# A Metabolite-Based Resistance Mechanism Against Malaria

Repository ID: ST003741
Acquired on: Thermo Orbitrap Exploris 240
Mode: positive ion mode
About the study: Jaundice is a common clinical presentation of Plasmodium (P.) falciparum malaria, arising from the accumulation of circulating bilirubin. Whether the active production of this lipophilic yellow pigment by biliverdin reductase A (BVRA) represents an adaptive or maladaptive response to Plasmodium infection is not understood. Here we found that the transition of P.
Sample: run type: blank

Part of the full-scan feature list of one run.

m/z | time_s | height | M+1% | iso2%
139.048 | 510 | 5.0e4 | - | -
365.851 | 510 | 4.7e4 | - | -
232.896 | 510 | 4.3e4 | - | -
342.868 | 510 | 4.2e4 | - | -
284.910 | 510 | 4.2e4 | - | -
433.838 | 510 | 3.9e4 | - | -
410.855 | 510 | 3.9e4 | - | -
341.266 | 510 | 2.9e4 | - | -
478.843 | 510 | 2.7e4 | - | -
412.853 | 510 | 2.7e4 | - | -
422.881 | 510 | 2.4e4 | - | -
546.830 | 510 | 2.2e4 | - | -
298.861 | 510 | 2.1e4 | - | -
215.089 | 510 | 1.8e4 | - | -
423.809 | 510 | 1.7e4 | - | -
243.941 | 510 | 1.6e4 | - | -
184.889 | 510 | 1.4e4 | - | -
435.835 | 510 | 1.2e4 | - | -
198.160 | 510 | 1.2e4 | - | -
184.144 | 510 | 1.1e4 | - | -
158.117 | 510 | 1.1e4 | - | -
352.305 | 510 | 1.0e4 | - | -
193.973 | 510 | 1.0e4 | - | -
294.938 | 511 | 1.1e5 | - | -
146.165 | 511 | 1.1e5 | - | -
430.913 | 511 | 9.3e4 | - | -
203.223 | 511 | 8.6e4 | - | -
242.925 | 511 | 8.2e4 | - | -
420.884 | 511 | 7.2e4 | - | -
307.143 | 511 | 6.7e4 | - | -
273.167 | 511 | 6.4e4 | - | -
498.900 | 511 | 6.0e4 | - | -
212.944 | 511 | 5.7e4 | - | -
443.867 | 511 | 5.4e4 | - | -
488.872 | 511 | 5.0e4 | - | -
238.907 | 511 | 4.7e4 | - | -
331.209 | 511 | 4.1e4 | - | -
511.854 | 511 | 3.4e4 | - | -
182.090 | 511 | 3.2e4 | - | -
349.891 | 511 | 3.2e4 | - | -
354.894 | 511 | 3.2e4 | - | -
566.888 | 511 | 3.1e4 | - | -
556.859 | 511 | 3.0e4 | - | -
89.107 | 511 | 2.9e4 | - | -
510.856 | 511 | 2.8e4 | - | -
160.181 | 511 | 2.6e4 | - | -
368.871 | 511 | 2.3e4 | - | -
201.109 | 511 | 2.2e4 | - | -
436.858 | 511 | 2.2e4 | - | -
501.825 | 511 | 2.2e4 | - | -
355.281 | 511 | 2.0e4 | - | -
434.836 | 511 | 1.9e4 | - | -
579.841 | 511 | 1.9e4 | - | -
105.042 | 511 | 1.9e4 | - | -
569.812 | 511 | 1.6e4 | - | -
624.846 | 511 | 1.6e4 | - | -
366.849 | 511 | 1.4e4 | - | -
504.846 | 511 | 1.3e4 | - | -
247.108 | 511 | 1.3e4 | - | -
367.848 | 511 | 1.2e4 | - | -
578.843 | 511 | 1.1e4 | - | -
161.983 | 511 | 1.0e4 | - | -
306.894 | 512 | 9.6e4 | - | -
375.879 | 512 | 6.4e4 | - | -
368.219 | 512 | 6.3e4 | - | -
352.245 | 512 | 6.0e4 | - | -
374.882 | 512 | 5.9e4 | - | -
442.869 | 512 | 4.9e4 | - | -
308.890 | 512 | 3.8e4 | - | -
393.297 | 512 | 3.4e4 | - | -
378.900 | 512 | 3.3e4 | - | -
425.287 | 512 | 2.8e4 | - | -
189.052 | 512 | 2.8e4 | - | -
210.112 | 512 | 2.8e4 | - | -
432.840 | 512 | 2.5e4 | - | -
195.110 | 512 | 2.5e4 | - | -
145.133 | 512 | 2.4e4 | - | -
299.860 | 512 | 2.4e4 | - | -
446.887 | 512 | 2.3e4 | - | -
417.879 | 512 | 2.1e4 | - | -
240.902 | 512 | 2.1e4 | - | -
376.877 | 512 | 1.9e4 | - | -
500.828 | 512 | 1.8e4 | - | -
187.094 | 512 | 1.7e4 | - | -
288.922 | 512 | 1.7e4 | - | -
210.089 | 512 | 1.6e4 | - | -
321.131 | 512 | 1.4e4 | - | -
315.177 | 512 | 1.4e4 | - | -
252.876 | 512 | 1.4e4 | - | -
457.276 | 512 | 1.2e4 | - | -
568.814 | 512 | 1.2e4 | - | -
243.279 | 512 | 1.2e4 | - | -
320.255 | 512 | 1.2e4 | - | -
174.938 | 512 | 9.6e3 | - | -
296.865 | 513 | 4.0e4 | - | -
310.912 | 513 | 2.4e4 | - | -
459.841 | 513 | 1.6e4 | - | -
449.812 | 513 | 1.3e4 | - | -
390.856 | 513 | 1.1e4 | - | -
106.950 | 513 | 1.1e4 | - | -
107.967 | 513 | 1.0e4 | - | -
455.822 | 514 | 1.7e4 | - | -
257.136 | 514 | 1.4e4 | - | -
391.853 | 514 | 1.4e4 | - | -
446.792 | 514 | 9.9e3 | - | -
185.988 | 515 | 4.2e4 | - | -
323.866 | 515 | 3.4e4 | - | -
162.907 | 515 | 2.1e4 | - | -
445.794 | 515 | 1.2e4 | - | -
388.833 | 515 | 1.1e4 | - | -
381.825 | 515 | 1.0e4 | - | -
456.820 | 516 | 1.4e4 | - | -
160.985 | 517 | 3.9e4 | - | -
303.883 | 517 | 1.2e4 | - | -
237.169 | 517 | 1.2e4 | - | -
332.320 | 520 | 1.5e4 | - | -
284.170 | 520 | 1.1e4 | - | -
362.870 | 520 | 9.9e3 | - | -
370.295 | 520 | 9.4e3 | - | -
153.138 | 520 | 1.2e4 | - | -
114.128 | 520 | 1.0e4 | - | -
276.195 | 520 | 1.0e4 | - | -
188.978 | 521 | 4.3e4 | - | -
707.490 | 521 | 1.5e4 | - | -
335.909 | 521 | 1.3e4 | - | -
409.371 | 521 | 1.3e4 | - | -
332.916 | 521 | 1.1e4 | - | -
183.020 | 521 | 1.0e4 | - | -
233.078 | 522 | 3.5e4 | - | -
210.112 | 522 | 2.7e4 | - | -
392.373 | 522 | 1.6e4 | - | -
254.881 | 522 | 1.5e4 | - | -
608.384 | 522 | 1.3e4 | - | -
101.115 | 522 | 1.2e4 | - | -
183.112 | 522 | 9.3e3 | - | -
313.837 | 523 | 2.2e4 | - | -
144.102 | 523 | 1.1e4 | - | -
370.279 | 523 | 1.0e4 | - | -
285.908 | 524 | 1.6e4 | - | -
464.357 | 524 | 1.2e4 | - | -
323.885 | 524 | 1.2e4 | - | -
524.360 | 524 | 1.0e4 | - | -
198.149 | 524 | 1.0e4 | - | -
144.138 | 526 | 5.7e4 | - | -
174.956 | 526 | 3.3e4 | - | -
187.981 | 526 | 1.9e4 | - | -
365.345 | 526 | 1.1e4 | - | -
182.985 | 526 | 1.1e4 | - | -
308.279 | 526 | 1.0e4 | - | -
90.976 | 527 | 7.2e4 | - | -
88.112 | 527 | 2.1e4 | - | -
332.343 | 527 | 1.2e4 | - | -
146.117 | 527 | 9.7e3 | - | -
159.149 | 528 | 5.0e4 | - | -
322.868 | 528 | 2.1e4 | - | -
177.138 | 529 | 2.1e4 | - | -
502.347 | 529 | 1.1e4 | - | -
276.195 | 529 | 1.1e4 | - | -
185.128 | 529 | 1.0e4 | - | -
367.268 | 529 | 9.7e3 | - | -
143.154 | 531 | 6.7e4 | - | -
158.964 | 531 | 2.0e4 | - | -
173.107 | 532 | 1.3e4 | - | -
832.239 | 532 | 1.2e4 | - | -
760.219 | 532 | 1.2e4 | - | -
270.191 | 532 | 1.1e4 | - | -
131.162 | 533 | 5.0e4 | - | -
453.397 | 533 | 1.2e4 | - | -
186.112 | 533 | 1.1e4 | - | -
174.112 | 533 | 1.0e4 | - | -
139.050 | 534 | 2.2e4 | - | -
363.310 | 534 | 1.1e4 | - | -
98.060 | 535 | 1.2e4 | - | -
211.200 | 535 | 1.1e4 | - | -
227.175 | 535 | 1.1e4 | - | -
377.326 | 535 | 9.8e3 | - | -
132.065 | 536 | 1.0e4 | - | -
185.989 | 537 | 4.4e4 | - | -
177.951 | 537 | 1.5e4 | - | -
354.285 | 537 | 1.2e4 | - | -
187.984 | 538 | 2.1e4 | - | -
109.076 | 538 | 1.4e4 | - | -
176.952 | 538 | 1.2e4 | - | -
288.180 | 538 | 1.0e4 | - | -
187.107 | 538 | 9.5e3 | - | -
215.983 | 539 | 1.3e4 | - | -
658.509 | 539 | 1.3e4 | - | -
151.949 | 539 | 1.1e4 | - | -
352.232 | 539 | 9.9e3 | - | -
274.142 | 539 | 9.6e3 | - | -
172.169 | 540 | 1.3e4 | - | -
218.978 | 540 | 1.1e4 | - | -
72.044 | 540 | 1.0e4 | - | -
253.164 | 540 | 9.5e3 | - | -
90.976 | 541 | 7.0e4 | - | -
217.969 | 541 | 1.4e4 | - | -
314.268 | 541 | 9.3e3 | - | -
218.967 | 542 | 1.5e4 | - | -
377.228 | 542 | 1.4e4 | - | -
252.188 | 543 | 9.8e3 | - | -
480.334 | 544 | 1.2e4 | - | -
142.122 | 544 | 9.7e3 | - | -
345.231 | 544 | 1.4e4 | - | -
257.136 | 544 | 1.2e4 | - | -
382.279 | 544 | 1.1e4 | - | -
389.257 | 544 | 1.1e4 | - | -
65.019 | 545 | 1.0e4 | - | -
721.506 | 545 | 9.5e3 | - | -
375.304 | 546 | 1.5e4 | - | -
120.081 | 546 | 1.2e4 | - | -
122.081 | 548 | 3.8e4 | - | -
343.331 | 548 | 1.2e4 | - | -
298.861 | 548 | 1.2e4 | - | -
332.344 | 548 | 1.1e4 | - | -
182.022 | 549 | 1.2e4 | - | -
184.144 | 550 | 1.2e4 | - | -
388.833 | 550 | 9.3e3 | - | -
156.149 | 551 | 5.4e4 | - | -
210.112 | 551 | 2.6e4 | - | -
247.986 | 551 | 1.5e4 | - | -
156.113 | 551 | 1.3e4 | - | -
226.003 | 551 | 1.2e4 | - | -
168.043 | 552 | 5.7e4 | - | -
185.988 | 552 | 4.0e4 | - | -
77.070 | 552 | 2.4e4 | - | -
248.984 | 552 | 2.4e4 | - | -
184.016 | 552 | 1.7e4 | - | -
236.030 | 552 | 1.2e4 | - | -
233.186 | 552 | 1.0e4 | - | -
269.968 | 552 | 9.7e3 | - | -
158.165 | 553 | 2.6e4 | - | -
106.068 | 553 | 1.8e4 | - | -
304.017 | 553 | 1.2e4 | - | -
177.113 | 553 | 1.1e4 | - | -
337.314 | 553 | 1.0e4 | - | -
226.004 | 553 | 9.7e3 | - | -
433.283 | 553 | 9.5e3 | - | -
123.075 | 554 | 1.4e4 | - | -
141.138 | 554 | 2.8e4 | - | -
168.157 | 554 | 1.1e4 | - | -
118.122 | 555 | 5.0e4 | - | -
185.988 | 555 | 4.1e4 | - | -
140.126 | 555 | 2.1e4 | - | -
185.184 | 555 | 2.1e4 | - | -
186.196 | 555 | 1.7e4 | - | -
268.175 | 555 | 1.0e4 | - | -
158.964 | 556 | 2.1e4 | - | -
308.279 | 556 | 1.1e4 | - | -
181.170 | 556 | 9.8e3 | - | -
214.180 | 556 | 9.6e3 | - | -
211.200 | 557 | 1.1e4 | - | -
459.841 | 557 | 1.0e4 | - | -
377.326 | 557 | 9.8e3 | - | -
215.089 | 557 | 9.6e3 | - | -
169.097 | 558 | 1.5e4 | - | -
202.915 | 558 | 1.5e4 | - | -
96.081 | 558 | 1.3e4 | - | -
324.864 | 558 | 1.1e4 | - | -
90.976 | 559 | 6.8e4 | - | -
218.919 | 559 | 1.4e4 | - | -
409.371 | 559 | 1.3e4 | - | -
364.853 | 559 | 1.3e4 | - | -
157.170 | 559 | 1.2e4 | - | -
294.938 | 559 | 1.0e4 | - | -
212.164 | 559 | 1.0e4 | - | -
132.065 | 560 | 9.4e3 | - | -
350.846 | 561 | 1.3e4 | - | -
332.916 | 561 | 1.2e4 | - | -
367.268 | 561 | 1.0e4 | - | -
252.144 | 562 | 1.7e4 | - | -
144.102 | 562 | 1.1e4 | - | -
158.964 | 563 | 2.0e4 | - | -
351.843 | 563 | 1.4e4 | - | -
74.105 | 563 | 9.5e3 | - | -
90.976 | 564 | 6.6e4 | - | -
387.835 | 564 | 2.0e4 | - | -
448.363 | 564 | 1.3e4 | - | -
443.867 | 564 | 1.1e4 | - | -
146.117 | 564 | 9.4e3 | - | -
266.151 | 565 | 1.3e4 | - | -
124.075 | 565 | 1.2e4 | - | -
72.044 | 565 | 1.0e4 | - | -
469.392 | 566 | 1.6e4 | - | -
298.861 | 566 | 1.2e4 | - | -
218.978 | 566 | 9.7e3 | - | -
65.019 | 566 | 9.5e3 | - | -
185.165 | 567 | 4.0e4 | - | -
324.883 | 567 | 1.4e4 | - | -
362.870 | 567 | 1.1e4 | - | -
105.042 | 567 | 1.0e4 | - | -
116.126 | 567 | 2.6e4 | - | -
114.110 | 569 | 2.5e4 | - | -
312.839 | 569 | 1.4e4 | - | -
365.345 | 569 | 1.1e4 | - | -
557.444 | 569 | 9.6e3 | - | -
360.874 | 570 | 2.3e4 | - | -
456.820 | 570 | 1.3e4 | - | -
388.833 | 570 | 1.3e4 | - | -
163.123 | 570 | 1.2e4 | - | -
287.835 | 570 | 1.1e4 | - | -
106.086 | 570 | 1.1e4 | - | -
179.063 | 570 | 9.7e3 | - | -
114.128 | 571 | 1.5e4 | - | -
513.418 | 571 | 1.4e4 | - | -
196.133 | 571 | 9.9e3 | - | -
390.856 | 571 | 9.7e3 | - | -
183.112 | 571 | 9.3e3 | - | -
210.089 | 572 | 1.1e4 | - | -
182.985 | 572 | 1.0e4 | - | -
178.035 | 572 | 9.9e3 | - | -
98.060 | 572 | 9.9e3 | - | -
212.212 | 573 | 2.1e4 | - | -
171.070 | 573 | 1.8e4 | - | -
171.185 | 573 | 1.4e4 | - | -
155.106 | 573 | 1.2e4 | - | -
187.144 | 574 | 1.3e4 | - | -
299.860 | 574 | 1.1e4 | - | -
238.227 | 574 | 1.0e4 | - | -
201.109 | 574 | 9.6e3 | - | -
268.175 | 574 | 9.6e3 | - | -
172.067 | 575 | 2.7e4 | - | -
210.112 | 575 | 2.5e4 | - | -
370.279 | 575 | 1.2e4 | - | -
156.113 | 575 | 1.1e4 | - | -
226.180 | 575 | 1.0e4 | - | -
480.334 | 575 | 9.7e3 | - | -
238.201 | 575 | 9.6e3 | - | -
290.196 | 575 | 9.3e3 | - | -
332.343 | 576 | 1.2e4 | - | -
112.050 | 576 | 9.8e3 | - | -
323.885 | 577 | 1.2e4 | - | -
296.258 | 577 | 1.2e4 | - | -
324.238 | 578 | 1.1e4 | - | -
72.044 | 578 | 9.4e3 | - | -
185.988 | 579 | 4.1e4 | - | -
328.232 | 579 | 2.2e4 | - | -
119.118 | 579 | 1.8e4 | - | -
436.399 | 579 | 1.2e4 | - | -
210.196 | 580 | 6.6e4 | - | -
180.102 | 580 | 1.5e4 | - | -
409.371 | 580 | 1.4e4 | - | -
341.266 | 580 | 9.3e3 | - | -
261.088 | 581 | 9.2e4 | - | -
116.107 | 581 | 8.7e4 | - | -
283.143 | 581 | 3.4e4 | - | -
277.061 | 581 | 2.4e4 | - | -
240.105 | 581 | 9.9e3 | - | -
284.163 | 582 | 4.0e4 | - | -
283.069 | 582 | 2.7e4 | - | -
145.170 | 582 | 2.3e4 | - | -
285.210 | 582 | 1.3e4 | - | -
377.806 | 582 | 1.0e4 | - | -
524.360 | 582 | 1.0e4 | - | -
276.195 | 582 | 1.0e4 | - | -
252.188 | 583 | 1.3e4 | - | -
270.191 | 583 | 1.0e4 | - | -
227.175 | 583 | 9.7e3 | - | -
497.423 | 583 | 9.6e3 | - | -
142.122 | 584 | 9.5e3 | - | -
280.263 | 584 | 9.4e3 | - | -
199.988 | 586 | 1.2e4 | - | -
167.118 | 586 | 1.0e4 | - | -
144.065 | 587 | 1.2e4 | - | -
168.157 | 587 | 1.1e4 | - | -
207.159 | 587 | 9.3e3 | - | -
114.091 | 588 | 1.0e5 | - | -
146.165 | 588 | 1.4e4 | - | -
84.064 | 589 | 1.2e4 | - | -
370.279 | 589 | 1.0e4 | - | -
201.109 | 589 | 1.0e4 | - | -
158.117 | 590 | 1.1e4 | - | -
129.138 | 590 | 9.3e3 | - | -
190.979 | 590 | 4.8e4 | - | -
502.347 | 590 | 1.3e4 | - | -
124.075 | 590 | 1.2e4 | - | -
384.310 | 590 | 1.1e4 | - | -
71.060 | 590 | 1.0e4 | - | -
149.953 | 591 | 1.7e4 | - | -
185.128 | 591 | 1.6e4 | - | -
377.326 | 591 | 1.1e4 | - | -
183.113 | 591 | 1.1e4 | - | -
187.107 | 591 | 1.1e4 | - | -
261.906 | 591 | 9.5e3 | - | -
79.043 | 592 | 1.4e4 | - | -
163.965 | 592 | 1.0e4 | - | -
760.219 | 593 | 1.3e4 | - | -
203.948 | 593 | 1.2e4 | - | -
354.248 | 593 | 1.0e4 | - | -
557.444 | 593 | 1.0e4 | - | -
151.949 | 593 | 9.7e3 | - | -
367.268 | 594 | 1.1e4 | - | -
184.144 | 594 | 1.1e4 | - | -
177.113 | 595 | 1.2e4 | - | -
245.114 | 595 | 1.0e4 | - | -
227.127 | 595 | 9.6e3 | - | -
185.989 | 596 | 4.1e4 | - | -
378.357 | 596 | 2.1e4 | - | -
183.168 | 596 | 1.7e4 | - | -
73.084 | 596 | 1.2e4 | - | -
330.264 | 596 | 9.7e3 | - | -
